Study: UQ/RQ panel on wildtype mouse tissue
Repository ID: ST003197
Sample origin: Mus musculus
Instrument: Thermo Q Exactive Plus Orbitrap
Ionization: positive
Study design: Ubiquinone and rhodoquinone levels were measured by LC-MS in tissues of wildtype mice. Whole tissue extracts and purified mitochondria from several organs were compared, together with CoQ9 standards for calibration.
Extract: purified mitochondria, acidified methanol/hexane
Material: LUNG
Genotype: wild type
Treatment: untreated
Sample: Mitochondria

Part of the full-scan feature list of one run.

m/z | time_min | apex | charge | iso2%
605.416 | 6.70 | 1.7e4 | - | -
951.681 | 6.70 | 1.7e4 | - | -
967.652 | 6.70 | 1.3e4 | - | -
839.717 | 6.71 | 3.3e4 | - | -
665.627 | 6.71 | 2.7e4 | - | -
855.688 | 6.71 | 2.4e4 | - | -
892.701 | 6.71 | 1.7e4 | - | -
856.680 | 6.71 | 1.6e4 | - | -
808.748 | 6.71 | 1.5e4 | - | -
643.518 | 6.72 | 1.5e4 | - | -
791.554 | 6.72 | 1.5e4 | - | -
956.781 | 6.72 | 1.3e4 | - | -
793.596 | 6.73 | 2.1e4 | - | -
835.581 | 6.73 | 1.8e4 | - | -
858.665 | 6.73 | 1.7e4 | - | -
625.602 | 6.73 | 1.4e4 | - | -
829.666 | 6.74 | 1.5e4 | - | -
749.544 | 6.74 | 1.4e4 | - | -
645.506 | 6.75 | 1.9e4 | - | -
885.688 | 6.75 | 1.8e4 | - | -
936.715 | 6.75 | 1.5e4 | - | -
814.656 | 6.75 | 1.3e4 | - | -
972.737 | 6.76 | 1.5e4 | - | -
931.761 | 6.78 | 1.5e4 | - | -
614.491 | 6.79 | 2.3e4 | - | -
690.526 | 6.79 | 1.8e4 | - | -
950.821 | 6.80 | 3.4e4 | 1 | -
971.734 | 6.81 | 2.7e4 | - | -
946.709 | 6.81 | 2.0e4 | - | -
764.552 | 6.81 | 1.2e4 | - | -
747.548 | 6.81 | 1.2e4 | - | -
929.737 | 6.82 | 2.5e4 | - | -
777.581 | 6.82 | 1.7e4 | - | -
721.499 | 6.82 | 1.4e4 | - | -
835.572 | 6.83 | 2.3e4 | - | -
899.772 | 6.83 | 2.2e4 | - | -
884.681 | 6.83 | 1.9e4 | - | -
648.477 | 6.83 | 1.8e4 | - | -
973.747 | 6.83 | 1.7e4 | - | -
941.715 | 6.83 | 1.6e4 | - | -
910.690 | 6.83 | 1.6e4 | - | -
637.604 | 6.83 | 1.5e4 | - | -
747.533 | 6.83 | 1.5e4 | - | -
614.482 | 6.84 | 2.8e4 | - | -
948.737 | 6.84 | 2.5e4 | - | -
677.477 | 6.84 | 2.3e4 | - | -
927.838 | 6.84 | 2.2e4 | - | -
633.641 | 6.84 | 2.1e4 | - | -
604.609 | 6.84 | 1.7e4 | - | -
611.354 | 6.84 | 1.5e4 | - | -
940.727 | 6.84 | 1.5e4 | - | -
647.461 | 6.84 | 1.2e4 | - | -
912.708 | 6.85 | 1.9e4 | - | -
788.601 | 6.85 | 1.7e4 | 1 | -
811.560 | 6.86 | 1.4e4 | - | -
928.852 | 6.87 | 2.8e4 | - | -
899.755 | 6.88 | 2.0e4 | - | -
700.548 | 6.88 | 1.6e4 | - | -
647.468 | 6.88 | 1.4e4 | - | -
659.512 | 6.91 | 1.7e4 | - | -
788.611 | 6.91 | 1.6e4 | - | -
733.549 | 6.91 | 1.6e4 | - | -
966.706 | 6.92 | 1.8e4 | - | -
904.846 | 6.92 | 1.7e4 | - | -
790.585 | 6.92 | 1.6e4 | - | -
761.577 | 6.92 | 1.4e4 | - | -
602.523 | 6.92 | 1.4e4 | - | -
707.487 | 6.92 | 1.3e4 | - | -
905.610 | 6.92 | 1.3e4 | - | -
616.466 | 6.93 | 3.4e4 | - | -
661.504 | 6.93 | 2.5e4 | - | -
835.582 | 6.93 | 1.8e4 | - | -
956.868 | 6.93 | 1.4e4 | - | -
683.429 | 6.93 | 1.3e4 | - | -
699.408 | 6.94 | 1.4e4 | - | -
820.602 | 6.94 | 1.4e4 | - | -
633.452 | 6.94 | 1.4e4 | - | -
723.509 | 6.95 | 3.0e4 | - | -
917.702 | 6.95 | 2.6e4 | - | -
836.245 | 6.95 | 2.6e4 | 1 | -
730.563 | 6.95 | 2.6e4 | - | -
817.474 | 6.95 | 2.5e4 | - | -
611.600 | 6.95 | 2.5e4 | - | -
885.695 | 6.95 | 2.5e4 | 1 | -
753.511 | 6.95 | 2.4e4 | - | -
702.535 | 6.95 | 2.2e4 | - | -
863.617 | 6.95 | 2.2e4 | - | -
791.549 | 6.95 | 2.1e4 | - | -
841.674 | 6.95 | 2.0e4 | - | -
836.584 | 6.95 | 1.8e4 | - | -
631.631 | 6.95 | 1.7e4 | - | -
943.720 | 6.95 | 1.7e4 | - | -
611.353 | 6.95 | 1.6e4 | - | -
967.666 | 6.95 | 1.6e4 | - | -
619.423 | 6.95 | 1.6e4 | - | -
892.690 | 6.95 | 1.6e4 | - | -
864.639 | 6.95 | 1.6e4 | - | -
691.520 | 6.95 | 1.4e4 | - | -
629.607 | 6.95 | 1.2e4 | - | -
792.584 | 6.96 | 1.8e4 | - | -
694.645 | 6.96 | 1.5e4 | - | -
669.428 | 6.98 | 3.2e4 | - | -
640.608 | 6.98 | 2.9e4 | - | -
605.409 | 6.98 | 2.2e4 | - | -
767.531 | 6.98 | 1.8e4 | - | -
674.506 | 6.98 | 1.3e4 | - | -
614.486 | 6.99 | 3.0e4 | - | -
713.443 | 6.99 | 2.6e4 | - | -
748.551 | 6.99 | 2.1e4 | - | -
884.687 | 6.99 | 1.9e4 | - | -
710.502 | 6.99 | 1.9e4 | - | -
910.697 | 6.99 | 1.7e4 | - | -
878.815 | 6.99 | 1.5e4 | - | -
789.607 | 6.99 | 1.5e4 | - | -
622.436 | 6.99 | 1.2e4 | - | -
935.701 | 7.00 | 1.8e4 | - | -
887.694 | 7.00 | 1.5e4 | - | -
854.586 | 7.00 | 1.5e4 | - | -
738.539 | 7.00 | 1.4e4 | - | -
710.659 | 7.01 | 1.3e4 | - | -
878.832 | 7.02 | 1.2e4 | - | -
885.678 | 7.03 | 3.2e4 | - | -
710.515 | 7.03 | 2.3e4 | - | -
811.561 | 7.03 | 1.5e4 | - | -
705.512 | 7.03 | 1.4e4 | - | -
845.687 | 7.03 | 1.4e4 | - | -
619.426 | 7.03 | 1.4e4 | - | -
817.450 | 7.04 | 2.9e4 | - | -
617.470 | 7.04 | 1.8e4 | - | -
953.855 | 7.04 | 1.5e4 | - | -
747.538 | 7.04 | 1.3e4 | - | -
612.505 | 7.05 | 1.4e4 | - | -
792.593 | 7.06 | 2.1e4 | - | -
957.789 | 7.06 | 1.9e4 | 1 | -
881.629 | 7.06 | 1.6e4 | - | -
601.476 | 7.06 | 1.5e4 | - | -
774.585 | 7.08 | 1.6e4 | - | -
731.489 | 7.08 | 1.3e4 | - | -
886.686 | 7.09 | 1.9e4 | - | -
920.700 | 7.09 | 1.8e4 | - | -
933.689 | 7.09 | 1.3e4 | - | -
883.670 | 7.10 | 2.2e4 | - | -
973.761 | 7.10 | 2.1e4 | - | -
952.843 | 7.10 | 1.9e4 | - | -
714.647 | 7.10 | 1.9e4 | 1 | -
726.455 | 7.10 | 1.8e4 | - | -
881.612 | 7.10 | 1.6e4 | - | -
673.529 | 7.11 | 1.7e4 | - | -
700.557 | 7.11 | 1.5e4 | - | -
928.847 | 7.12 | 1.2e4 | - | -
611.616 | 7.15 | 2.3e4 | - | -
639.616 | 7.15 | 1.4e4 | - | -
935.717 | 7.16 | 2.4e4 | 1 | -
931.782 | 7.16 | 2.4e4 | - | -
927.841 | 7.16 | 2.0e4 | - | -
907.640 | 7.16 | 2.0e4 | - | -
645.505 | 7.16 | 1.8e4 | - | -
776.789 | 7.16 | 1.6e4 | 1 | -
815.648 | 7.16 | 1.2e4 | - | -
910.714 | 7.17 | 2.9e4 | - | -
885.701 | 7.17 | 2.5e4 | - | -
661.502 | 7.17 | 2.3e4 | - | -
871.718 | 7.17 | 2.3e4 | - | -
710.510 | 7.17 | 2.2e4 | - | -
819.595 | 7.17 | 1.6e4 | - | -
951.687 | 7.17 | 1.5e4 | - | -
633.457 | 7.17 | 1.3e4 | - | -
914.830 | 7.17 | 1.3e4 | - | -
706.511 | 7.17 | 1.3e4 | - | -
693.466 | 7.18 | 1.6e4 | - | -
719.554 | 7.18 | 1.3e4 | - | -
888.806 | 7.19 | 3.8e4 | 1 | -
788.896 | 7.19 | 2.1e4 | - | -
879.620 | 7.19 | 2.0e4 | - | -
719.541 | 7.19 | 1.3e4 | - | -
884.705 | 7.20 | 3.1e4 | - | -
868.738 | 7.20 | 2.5e4 | - | -
704.519 | 7.20 | 2.1e4 | - | -
913.718 | 7.20 | 2.0e4 | - | -
601.466 | 7.20 | 1.6e4 | - | -
793.588 | 7.20 | 1.6e4 | - | -
939.725 | 7.20 | 1.5e4 | - | -
936.717 | 7.20 | 1.5e4 | - | -
648.465 | 7.20 | 1.3e4 | - | -
605.408 | 7.21 | 1.9e4 | - | -
649.444 | 7.21 | 1.8e4 | - | -
717.563 | 7.21 | 1.7e4 | - | -
886.699 | 7.21 | 1.6e4 | - | -
656.525 | 7.21 | 1.6e4 | - | -
858.666 | 7.21 | 1.5e4 | - | -
862.789 | 7.23 | 3.6e4 | - | -
673.538 | 7.23 | 1.7e4 | - | -
726.456 | 7.24 | 2.0e4 | - | -
863.790 | 7.26 | 1.9e4 | 1 | -
857.686 | 7.27 | 2.3e4 | - | -
682.486 | 7.27 | 2.0e4 | - | -
858.678 | 7.27 | 2.0e4 | 1 | -
649.437 | 7.27 | 1.7e4 | - | -
643.524 | 7.27 | 1.5e4 | - | -
918.706 | 7.27 | 1.4e4 | - | -
